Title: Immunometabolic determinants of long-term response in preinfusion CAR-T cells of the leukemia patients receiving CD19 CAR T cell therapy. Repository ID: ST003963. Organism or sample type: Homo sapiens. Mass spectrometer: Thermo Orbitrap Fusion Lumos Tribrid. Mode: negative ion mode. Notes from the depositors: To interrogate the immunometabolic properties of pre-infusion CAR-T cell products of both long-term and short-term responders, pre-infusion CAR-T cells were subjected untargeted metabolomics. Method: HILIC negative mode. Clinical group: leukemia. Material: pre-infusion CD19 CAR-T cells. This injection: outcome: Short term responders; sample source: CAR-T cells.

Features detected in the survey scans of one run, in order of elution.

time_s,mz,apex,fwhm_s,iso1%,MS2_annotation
528,198.918,1.0e6,17,-,
528,202.090,5.8e5,11,-,
528,336.887,5.7e5,18,-,
528,138.971,5.6e5,3,-,
528,434.864,2.9e5,17,-,
529,334.880,1.9e6,12,-,
529,314.905,1.8e6,13,-,
529,306.077,8.7e5,6,12,
529,85.004,3.4e5,5,-,
529,412.882,9.8e5,11,-,
529,229.012,6.7e5,6,5,
530,78.959,1.4e7,9,-,
530,292.923,3.4e6,9,1,
530,414.846,1.8e6,7,6,
530,512.823,6.8e5,7,6,
530,278.950,5.3e5,11,-,
531,96.970,2.4e7,13,0,
531,194.947,1.8e7,11,0,
531,176.936,1.1e7,11,0,
531,158.925,4.4e5,10,-,
532,112.999,2.9e5,11,-,
536,96.973,3.8e5,11,-,
537,78.959,1.0e7,7,-,
538,119.035,4.9e5,11,-,
539,322.045,7.6e5,5,9,
539,234.914,6.3e5,8,-,
539,314.880,5.5e5,17,-,
539,132.030,5.1e5,7,6,C4H7NO4 [M-H]-
539,252.924,3.7e5,11,-,
540,85.004,3.3e5,19,-,
541,362.051,1.7e6,4,11,
541,114.028,3.5e5,12,-,
541,113.021,3.2e5,13,-,
544,96.970,8.9e6,7,-,
544,78.959,5.3e6,7,-,
544,111.009,4.7e5,19,-,
545,479.027,4.1e5,6,17,
545,111.020,3.0e5,18,-,
546,196.048,8.3e5,55,-,
547,357.104,5.3e7,6,14,
547,455.081,4.1e6,6,12,C12H24O16P-
547,477.063,1.1e6,7,15,
547,202.090,9.8e5,5,-,
547,259.022,7.1e5,16,8,
547,202.064,1.2e6,5,-,
547,715.216,1.1e6,4,27,C24H43O24-
547,202.058,6.0e5,6,-,
547,202.093,5.3e5,7,-,
547,202.096,4.4e5,4,-,
547,379.086,3.8e5,6,13,
548,195.045,1.2e7,55,-,
548,191.020,5.9e6,53,7,Citric acid; C6H8O7 [M-H]-
548,558.065,5.6e5,5,22,C15H22N5O14P2-
548,202.061,4.0e5,8,-,
548,114.028,3.8e5,10,-,
548,194.039,3.5e5,53,-,
548,154.975,1.3e6,5,2,
548,513.086,8.0e5,4,16,
549,202.055,2.9e5,4,-,
552,78.959,4.0e6,8,-,
552,606.075,1.2e6,4,19,
552,333.059,7.1e5,4,11,C9H18O11P-
552,96.960,6.5e5,6,-,
552,155.002,5.1e5,57,-,
552,113.021,3.1e5,32,-,
552,112.999,3.0e5,41,-,
554,96.970,6.1e6,7,-,H2O4P-
554,254.913,5.2e5,11,-,
554,445.053,3.3e5,4,12,Cdp-ethanolamine; C11H20N4O11P2 [M-H]-
554,114.028,3.4e5,3,-,
556,114.028,3.4e5,5,-,
557,117.019,1.4e6,2,4,C4H5O4-
557,96.970,5.3e6,2,-,H2O4P-
558,78.959,3.8e6,6,-,
558,234.914,3.9e5,11,-,
560,96.960,2.7e6,2,-,
560,96.970,4.5e6,3,-,H2O4P-
561,565.048,5.1e5,4,17,
561,114.028,3.3e5,6,-,
562,96.960,7.4e6,4,0,
562,194.937,3.2e5,5,-,
562,194.928,3.2e5,3,-,
564,96.960,5.2e6,2,-,
568,96.970,5.0e6,13,-,H2O4P-
568,78.959,2.8e6,8,-,
568,202.090,3.0e5,9,-,
570,117.019,1.2e6,3,-,
571,78.959,2.4e6,3,-,
572,96.970,3.7e6,2,-,
575,96.970,3.7e6,14,-,
575,78.959,2.6e6,5,-,
575,232.925,3.7e5,50,-,
577,78.959,1.9e6,4,-,
581,111.020,2.9e5,5,-,
584,78.959,1.9e6,7,-,
587,172.958,5.7e5,72,-,
588,96.970,2.1e6,11,-,
589,78.959,1.1e6,3,-,
590,201.026,3.4e6,19,15,
590,238.981,3.0e5,20,14,
592,202.064,3.9e5,16,-,
592,111.020,2.9e5,7,-,
596,111.020,3.0e5,6,-,
599,117.020,5.2e5,5,-,
603,96.970,2.0e6,20,-,
608,111.020,3.1e5,6,-,
616,117.019,1.7e6,15,4,
617,111.020,3.1e5,6,-,
621,96.970,1.6e6,4,-,
630,96.970,1.6e6,7,-,
632,106.041,2.9e5,30,-,C5H4N3-
635,96.970,1.4e6,2,-,
636,111.020,3.3e5,17,-,C4H3N2O2-
651,268.942,3.8e5,108,6,
651,234.976,3.4e5,148,-,
651,210.910,3.3e5,102,-,
652,111.020,3.5e5,8,-,
652,96.970,1.4e6,3,-,
667,112.999,3.2e5,5,-,
669,111.020,3.9e5,18,-,
680,96.970,9.1e5,3,-,
688,89.024,9.1e5,4,-,
689,111.020,4.3e5,29,-,
689,112.999,3.5e5,19,-,
689,75.009,8.1e5,185,-,
690,134.047,1.7e6,204,-,Adenine; C5H5N5 [M-H]-
692,89.024,9.7e5,48,4,C3H5O3-
694,232.975,1.8e6,102,-,
694,217.003,1.4e6,42,-,
700,112.999,3.1e5,8,-,
701,111.020,3.8e5,8,-,
706,112.999,2.9e5,4,-,
715,111.020,3.1e5,9,-,
726,155.002,4.9e5,34,-,
731,155.002,5.6e5,7,-,
733,112.986,1.6e6,3,-,
735,112.986,1.9e6,5,-,
738,119.017,2.9e5,14,-,
747,112.986,2.2e6,4,-,
755,112.986,2.3e6,9,-,
777,112.986,3.2e6,4,-,
782,112.986,3.3e6,3,-,
803,202.090,3.6e5,2,-,
810,112.986,4.4e6,29,-,
835,94.981,3.4e5,63,-,
843,112.986,4.9e6,3,-,
843,202.090,3.7e5,7,-,
846,94.981,3.6e5,15,-,
852,94.981,3.8e5,15,-,
861,202.090,3.0e5,13,-,
864,112.986,6.4e6,24,-,
867,112.986,5.5e6,3,-,
870,135.945,4.3e5,42,-,
870,94.981,3.8e5,22,-,
872,202.089,3.5e5,4,-,
875,112.986,6.4e6,17,-,
876,202.090,3.3e5,4,-,
885,202.090,3.5e5,5,-,
888,75.009,3.1e5,16,-,
892,135.945,4.8e5,18,-,
893,119.035,5.0e5,15,-,
893,202.090,4.4e5,3,-,
